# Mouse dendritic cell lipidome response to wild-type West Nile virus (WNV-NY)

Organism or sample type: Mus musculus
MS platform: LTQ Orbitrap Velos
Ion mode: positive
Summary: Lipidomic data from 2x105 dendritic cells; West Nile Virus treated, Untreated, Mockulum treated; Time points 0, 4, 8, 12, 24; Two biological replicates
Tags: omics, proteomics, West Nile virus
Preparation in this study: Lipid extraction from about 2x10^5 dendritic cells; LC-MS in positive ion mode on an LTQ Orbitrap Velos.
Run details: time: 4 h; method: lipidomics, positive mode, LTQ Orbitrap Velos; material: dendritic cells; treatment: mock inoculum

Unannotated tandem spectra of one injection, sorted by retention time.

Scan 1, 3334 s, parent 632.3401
174.1509 100 | 440.4150 55 | 441.4186 18 | 325.3138 18 | 156.1401 16 | 175.1542 10

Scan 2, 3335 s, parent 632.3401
440.4744 100 | 441.4473 36 | 174.0903 35 | 576.4391 33 | 614.6929 25 | 163.1249 18 | 613.6086 17 | 615.6070 11 | 520.2706 10 | 569.5876 7 | 574.6786 7 | 325.3840 7 | 156.1657 5 | 597.4688 4 | 587.5489 4 | 559.5581 4 | 623.6029 3

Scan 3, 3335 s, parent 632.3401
440.4240 100 | 576.3210 38 | 441.4211 32 | 174.0922 28 | 614.6212 18 | 613.6505 16 | 163.0684 12 | 347.3770 10 | 615.5031 9 | 520.1077 6 | 464.2421 6 | 569.5750 5 | 156.1448 4 | 587.6178 4 | 427.3203 3 | 596.5721 3

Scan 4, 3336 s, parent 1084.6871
1067.7729 100 | 767.6066 47 | 1028.5934 41 | 434.1244 39 | 1010.6178 31 | 1011.8173 29 | 1020.2291 26 | 1066.9010 24 | 1027.4867 23 | 953.7017 23 | 1049.5989 22 | 479.2165 17 | 873.6912 15 | 805.8005 15 | 406.3439 15 | 972.6992 15 | 913.6401 13 | 691.7554 13 | 1029.7368 13 | 538.0405 13 | 421.4709 13 | 477.5327 12 | 747.6959 12 | 628.6417 11 | 861.9363 11 | 426.3090 10 | 789.5156 10 | 971.5933 10

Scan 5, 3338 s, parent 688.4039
671.5317 100 | 670.5999 57 | 632.5529 49 | 184.0273 35 | 433.2242 32 | 432.2211 23 | 431.1671 16 | 547.6032 16 | 653.5087 15 | 625.7429 14 | 469.1792 11 | 184.9846 11 | 630.6499 9 | 625.1117 9 | 349.4009 8 | 553.5181 8 | 350.4058 8 | 208.1238 8 | 615.5168 7 | 639.2979 7 | 378.4155 7 | 616.6061 7 | 656.5073 7 | 516.5683 6 | 628.6722 6 | 430.3183 6 | 593.2398 5 | 660.8265 5

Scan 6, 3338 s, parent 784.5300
184.0754 100 | 219.1767 15 | 220.1800 11 | 260.1672 8 | 261.1709 6 | 347.1829 6 | 346.1801 5 | 303.1735 3 | 304.1770 3

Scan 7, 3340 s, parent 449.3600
431.5034 100 | 309.1776 56 | 308.2027 44 | 141.0668 44 | 395.3444 42 | 290.1696 35 | 142.1004 33 | 291.1352 33 | 297.2847 28 | 85.0873 25 | 192.0199 22 | 413.4113 20 | 307.1973 16 | 99.1384 16 | 289.2728 15 | 143.1148 12 | 100.1366 11 | 86.1178 11 | 298.3425 10 | 432.5287 10 | 377.4095 9 | 430.4350 9 | 393.2195 8 | 148.9865 8 | 421.4091 7 | 193.1021 6 | 403.4290 4 | 166.9441 4

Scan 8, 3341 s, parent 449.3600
431.4391 100 | 309.2321 51 | 141.0617 46 | 308.2284 41 | 395.4184 37 | 142.0903 37 | 290.1407 28 | 85.0657 28 | 297.2668 26 | 291.1340 24 | 413.4655 21 | 192.1192 21 | 289.1498 17 | 99.1017 14 | 307.2071 13 | 86.0877 13 | 393.2755 11 | 432.4247 10 | 377.3975 9 | 100.1025 8 | 143.0686 8 | 298.3229 6 | 403.4956 5 | 193.1657 4 | 149.0057 4 | 375.3398 4 | 331.3747 3

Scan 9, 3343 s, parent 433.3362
275.1948 100 | 289.0881 95 | 141.1016 70 | 127.0913 58 | 148.9977 36 | 377.2201 31 | 307.1597 27 | 293.1735 22 | 415.5104 19 | 321.0883 6 | 279.1210 4 | 289.7701 4 | 287.6957 3

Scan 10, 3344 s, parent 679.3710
184.0319 100 | 621.5387 29 | 662.6468 27 | 661.7644 26 | 185.1525 25 | 607.4937 22 | 423.4618 20 | 623.4561 20 | 409.3743 13 | 373.3696 10 | 647.5029 9 | 322.1980 9 | 660.9517 9 | 611.4656 8 | 311.3758 8 | 663.7093 8 | 537.6988 7 | 670.6070 7 | 495.4348 7 | 525.5162 7 | 341.2621 7 | 449.4803 7 | 233.2529 6 | 339.1657 6 | 376.4149 5 | 593.4886 4 | 369.3838 4 | 395.4472 4

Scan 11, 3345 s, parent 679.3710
184.0326 100 | 661.5766 90 | 621.4841 74 | 623.4705 62 | 662.5357 36 | 323.3037 29 | 423.4989 24 | 185.1522 23 | 660.5986 23 | 409.4141 22 | 353.3781 22 | 525.6092 16 | 506.5105 15 | 373.3943 15 | 563.4744 15 | 213.0980 13 | 461.4717 13 | 530.4860 12 | 395.4201 12 | 535.4692 12 | 538.5288 12 | 435.5046 12 | 191.1788 11 | 622.4513 10 | 550.6307 10 | 471.2931 10 | 617.6995 9 | 606.6274 9

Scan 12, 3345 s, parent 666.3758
621.3169 100 | 509.1906 39 | 565.2541 16 | 335.1805 10 | 279.1175 9 | 271.2085 7 | 453.1276 6 | 433.1588 5 | 223.0543 3 | 215.1452 3

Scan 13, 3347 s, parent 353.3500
285.2515 100 | 299.2801 26 | 335.3280 12 | 283.2635 11 | 281.2614 6 | 265.2323 4

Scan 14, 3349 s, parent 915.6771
469.3784 100 | 859.5497 36 | 897.7751 17 | 898.7778 13 | 852.8738 11 | 873.3982 11 | 860.1558 10 | 622.5299 9 | 841.7863 8 | 621.4326 7 | 871.6760 6 | 509.1641 6 | 498.5623 6 | 709.2946 6 | 757.4858 6 | 367.3572 5 | 571.5143 5 | 836.6793 5 | 678.7223 5 | 396.1285 5 | 554.5496 5 | 694.3622 4 | 663.5160 4 | 636.3250 4 | 417.4039 4 | 815.8859 4 | 595.3101 4 | 800.0922 4

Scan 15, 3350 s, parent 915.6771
469.3295 100 | 859.7369 17 | 830.7269 12 | 697.4305 9 | 898.8147 7 | 869.7235 7 | 627.7014 6 | 795.7469 6 | 709.3658 6 | 531.8972 5 | 509.6657 5 | 687.7001 5 | 368.3797 5 | 897.7961 5 | 436.4090 5 | 824.5404 4 | 801.8666 4 | 447.1518 4 | 545.2986 4 | 671.6305 4 | 311.2833 4 | 528.6084 4 | 491.5779 4 | 622.7286 4 | 811.4750 3 | 775.7783 3 | 721.7859 3 | 331.1757 3

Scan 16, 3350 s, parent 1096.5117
680.3541 100 | 369.1862 12 | 624.2905 11 | 433.1588 10 | 387.1969 4 | 639.3281 4

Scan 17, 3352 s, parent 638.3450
582.2517 100 | 526.1882 30 | 581.2493 16 | 525.1829 9 | 394.0944 9 | 393.0907 7 | 338.0296 3

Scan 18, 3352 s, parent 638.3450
582.3098 100 | 621.3321 90 | 581.2855 15 | 583.2082 6

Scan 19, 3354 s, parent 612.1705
500.2480 100 | 501.2514 98 | 444.1851 42 | 445.1884 38 | 499.2462 12 | 443.1823 10 | 311.2963 9 | 556.3133 6 | 557.3191 5 | 389.1233 5 | 142.9431 4 | 111.1478 4 | 430.0646 4 | 205.0213 4 | 241.9941 4 | 269.0810 3

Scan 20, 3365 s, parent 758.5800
183.9736 100 | 520.0474 19 | 617.7762 11 | 674.2362 5 | 702.2849 5 | 646.1552 5 | 660.2926 4 | 632.1930 4 | 688.3013 4 | 503.0168 3 | 604.0687 3

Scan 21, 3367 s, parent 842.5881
824.6119 100 | 702.5662 86 | 787.4805 46 | 807.7041 43 | 825.5833 38 | 784.7144 34 | 662.5798 32 | 806.7334 27 | 786.7920 24 | 657.7899 24 | 783.5476 18 | 298.3040 18 | 184.0839 18 | 823.3721 17 | 730.6427 16 | 701.6952 16 | 579.2291 14 | 812.4321 13 | 766.5594 12 | 580.4692 12 | 624.6016 10 | 505.2746 10 | 782.7240 9 | 731.7316 9 | 769.7129 9 | 776.7866 8 | 635.5258 8 | 504.3537 8

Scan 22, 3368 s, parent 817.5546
219.1766 100 | 184.0753 65 | 195.0379 18 | 220.1797 12 | 163.1142 12 | 185.0783 10 | 179.1085 9 | 116.9693 7 | 696.2111 6 | 462.7450 6 | 196.0434 5 | 583.5643 5 | 386.1411 5 | 248.7245 5 | 153.8077 5 | 323.9345 4 | 116.0037 4 | 182.8071 4

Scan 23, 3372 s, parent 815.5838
219.1764 100 | 184.0752 97 | 195.0380 64 | 233.1921 20 | 116.9691 19 | 545.2433 14 | 563.2560 13 | 306.1114 10 | 621.3553 9 | 597.3762 8 | 185.0787 6 | 378.2074 6 | 379.2058 4 | 596.3748 4 | 220.1788 4

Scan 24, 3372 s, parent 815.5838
219.0909 100 | 798.5787 32 | 233.1016 32 | 742.4750 31 | 524.3468 29 | 621.3896 18 | 194.9773 14 | 609.3418 14 | 630.4617 14 | 597.4495 12 | 184.0291 12 | 797.6842 10 | 545.3762 9 | 203.0431 8 | 596.3479 8 | 658.4661 7 | 362.1661 7 | 686.5609 5 | 783.5575 5 | 379.2490 5 | 759.6187 5 | 468.2718 4 | 574.1189 4 | 796.7717 4 | 563.3644 4 | 378.2492 3 | 217.0287 3

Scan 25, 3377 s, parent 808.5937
184.0205 100 | 589.3909 20 | 590.3923 9 | 370.1560 8 | 588.3630 7 | 371.1996 6 | 537.6031 4 | 623.5630 3

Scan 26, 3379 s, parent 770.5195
552.3967 100 | 770.5223 82 | 334.1749 20 | 629.6302 19 | 219.1344 4 | 184.0367 3 | 714.5363 3

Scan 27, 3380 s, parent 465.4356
393.4042 100 | 375.4322 72 | 411.3828 12 | 447.4703 8 | 357.4090 7 | 297.2876 5 | 391.4693 4 | 283.2666 4 | 111.1212 4

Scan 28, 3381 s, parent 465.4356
393.3430 100 | 375.3777 70 | 411.3709 12 | 447.4132 7 | 357.3840 7 | 297.2739 5 | 391.4159 5 | 283.2757 4 | 111.1187 4 | 393.9886 3 | 376.0232 3 | 295.2454 3 | 267.2549 3

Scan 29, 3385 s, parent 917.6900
470.4704 100 | 900.6406 48 | 469.4565 47 | 899.7754 43 | 311.3756 26 | 861.7466 23 | 394.2726 17 | 721.6633 17 | 651.6890 16 | 558.5436 15 | 592.6381 14 | 629.9332 14 | 496.4305 13 | 615.7278 11 | 471.5615 11 | 623.1918 11 | 889.6833 10 | 901.6415 10 | 531.5734 10 | 859.6211 10 | 693.5271 9 | 475.2354 9 | 591.4501 9 | 647.5682 9 | 621.5369 9 | 620.8005 9 | 775.6798 9 | 875.5552 9

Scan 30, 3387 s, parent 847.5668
219.1764 100 | 184.0752 60 | 163.1137 21 | 205.1589 9 | 334.1793 8 | 552.3482 8 | 770.5154 8 | 658.3926 5 | 659.0582 3 | 132.0370 3 | 517.3260 3 | 110.1199 3

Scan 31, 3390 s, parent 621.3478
415.1846 100 | 509.1910 86 | 225.0700 52 | 279.1176 45 | 271.2089 41 | 239.0859 41 | 433.1591 38 | 229.1014 34 | 335.1808 31 | 453.1281 31 | 337.1964 30 | 223.0546 27 | 215.1456 24 | 281.1335 16 | 565.2452 11 | 285.1648 9 | 159.0822 8 | 295.1493 8 | 213.1662 7 | 147.1184 7 | 351.2116 7 | 243.1769 6 | 161.0979 6 | 377.0956 6 | 193.0435 5 | 297.1294 4 | 241.1983 4 | 397.0652 4

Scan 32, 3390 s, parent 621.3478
565.2729 100 | 415.2092 61 | 509.2293 39 | 335.2017 17 | 433.2108 12 | 271.2210 11 | 225.0560 9 | 239.0937 9 | 337.2260 8 | 241.2160 6 | 279.1357 5 | 229.0940 5 | 566.0555 4 | 453.2342 4 | 215.1687 4 | 351.2540 3

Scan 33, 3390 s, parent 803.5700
219.1765 100 | 220.1799 76 | 221.1834 16 | 621.3504 10 | 670.3173 5 | 552.8584 5 | 505.3892 4 | 424.7717 4 | 496.0938 4 | 280.2824 4 | 276.0687 4 | 122.0785 4 | 157.9100 4 | 262.2238 4

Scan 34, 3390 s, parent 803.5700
219.1115 100 | 220.1115 81 | 786.3768 60 | 221.1296 23 | 730.5222 14 | 203.1088 9 | 784.7853 6 | 729.6182 5 | 204.1810 5 | 561.2845 5 | 562.3209 4

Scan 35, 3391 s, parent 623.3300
416.1876 100 | 225.0701 63 | 415.1844 61 | 434.1615 47 | 229.1014 44 | 239.0859 44 | 226.0734 38 | 417.1937 33 | 240.0895 31 | 338.1996 25 | 230.1042 25 | 117.0114 22 | 435.1659 19 | 433.1581 18 | 337.1977 14 | 282.1357 11 | 281.1335 11 | 361.0984 10 | 296.1520 9 | 161.0980 9 | 285.1633 8 | 227.0748 7 | 295.1494 7 | 215.0836 7 | 339.2041 7 | 147.1191 7 | 567.3051 6 | 286.1694 6

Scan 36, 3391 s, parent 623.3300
417.1918 100 | 416.2184 68 | 415.2353 43 | 567.3231 39 | 566.3859 29 | 361.0895 16 | 511.2969 13 | 225.0357 12 | 434.1967 10 | 338.2437 9 | 239.0716 9 | 229.0502 8 | 240.0636 8 | 337.2986 8 | 510.2211 8 | 433.1975 6 | 226.1329 5 | 352.2083 3 | 336.2284 3

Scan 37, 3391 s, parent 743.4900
326.3282 100 | 325.3248 73 | 327.3313 54 | 227.2144 7 | 228.2179 5 | 184.0753 5

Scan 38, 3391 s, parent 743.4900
326.3245 100 | 325.3372 76 | 327.2917 58 | 602.5791 8 | 227.1836 6 | 228.1846 5 | 327.9024 3 | 624.3647 3

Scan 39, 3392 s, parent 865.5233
543.1971 100 | 579.3878 71 | 599.2599 67 | 313.1233 57 | 369.1867 39 | 391.2287 38 | 181.0280 34 | 487.1334 17 | 655.3229 14 | 283.1124 12 | 523.3246 8 | 147.1184 7 | 227.0493 5 | 257.0602 4 | 175.0173 4 | 231.0806 4 | 211.2080 4 | 331.1344 3

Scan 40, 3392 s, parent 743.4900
326.3702 100 | 325.3791 67 | 327.3748 57 | 602.6328 7 | 227.2249 6 | 228.2160 4

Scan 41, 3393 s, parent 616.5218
599.4957 100 | 598.5345 68 | 571.3984 34 | 553.6937 28 | 560.5353 20 | 352.3699 18 | 581.5206 14 | 558.4944 11 | 475.9783 9 | 580.4990 8 | 546.3472 8 | 518.2155 7 | 334.3000 7 | 589.4527 7 | 357.2101 7 | 607.5836 6 | 544.5262 6 | 311.3101 6 | 335.3131 6 | 608.3222 5 | 362.1581 5 | 310.3024 5 | 566.1780 5 | 561.3544 5 | 410.2205 5 | 428.1478 4 | 584.6559 4 | 397.4201 4

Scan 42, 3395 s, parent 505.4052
487.4368 100 | 488.3653 54 | 433.4793 23 | 449.3566 9 | 451.4780 8 | 434.3516 6 | 469.4226 6 | 445.4153 5 | 474.2751 5 | 463.4756 4 | 450.3539 4 | 281.2403 4 | 235.2271 4 | 431.4894 3 | 435.1290 3 | 459.4547 3

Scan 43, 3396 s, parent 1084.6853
1067.7217 100 | 1066.9941 27 | 1011.7861 23 | 1049.6824 21 | 1028.8729 19 | 429.9931 17 | 813.8564 16 | 793.3738 16 | 659.6404 14 | 488.3617 12 | 809.5507 12 | 501.4632 11 | 443.4348 11 | 802.7827 8 | 668.4607 7 | 406.4326 7 | 1022.7404 7 | 972.7072 7 | 433.9501 6 | 458.1201 6 | 463.4668 6 | 586.1727 6 | 723.5879 6 | 1058.8511 5 | 354.2126 5 | 644.9407 5 | 324.3422 5 | 1019.4010 5

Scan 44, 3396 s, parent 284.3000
267.2873 100 | 249.3016 45 | 266.2606 38 | 97.0301 3 | 158.1794 3 | 111.1064 3

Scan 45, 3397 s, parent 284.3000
267.2753 100 | 249.2578 43 | 266.2585 33 | 214.2313 5 | 88.1150 5 | 158.1567 4 | 186.1649 4 | 102.0974 4 | 256.3037 3

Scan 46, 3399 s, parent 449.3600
291.1756 100 | 141.1193 84 | 290.1734 84 | 142.1071 75 | 431.4316 58 | 309.2009 52 | 308.2465 41 | 289.1019 33 | 377.4171 25 | 99.1214 18 | 100.0813 18 | 143.1126 11 | 413.3872 10 | 307.2523 6 | 297.3119 6 | 192.1477 6 | 165.1248 5 | 375.3633 4 | 149.0465 4 | 432.3860 4 | 111.1369 4 | 263.2954 4 | 393.3013 4

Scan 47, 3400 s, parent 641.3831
624.4899 100 | 195.0201 83 | 623.7191 68 | 267.2956 41 | 340.1585 28 | 622.9455 23 | 585.5139 14 | 605.6012 10 | 367.4019 7 | 584.4918 7 | 577.7769 7 | 249.2426 6 | 360.4096 6 | 497.5198 6 | 452.4208 6 | 569.1939 5 | 283.3235 5 | 359.3974 5 | 269.2868 5 | 471.4247 4 | 312.3142 4 | 578.6534 4 | 368.3214 4 | 227.2494 4 | 437.0303 3 | 357.4323 3

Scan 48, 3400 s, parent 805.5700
370.1782 100 | 195.0381 86 | 184.0751 72 | 588.3463 66 | 219.1763 55 | 220.1796 35 | 221.1829 26 | 116.9694 25 | 152.0082 23 | 241.1610 16 | 100.1120 13 | 321.6555 11 | 153.1180 10 | 113.0642 9 | 100.0248 9

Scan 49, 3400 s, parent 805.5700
588.3765 100 | 370.1229 54 | 220.1418 39 | 219.1125 28 | 221.0921 24 | 788.6024 21 | 787.6477 11 | 222.1608 9 | 241.0867 7 | 731.3215 6 | 732.4863 5

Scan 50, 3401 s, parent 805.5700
588.4397 100 | 370.1962 55 | 220.1500 36 | 219.1858 26 | 221.1563 20 | 788.6840 19 | 787.6355 8 | 241.2451 7 | 732.6191 6 | 222.2210 6

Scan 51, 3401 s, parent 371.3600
195.0381 100 | 116.9692 14 | 329.0107 11 | 311.0000 9 | 268.9528 7 | 353.0480 4 | 196.0415 3
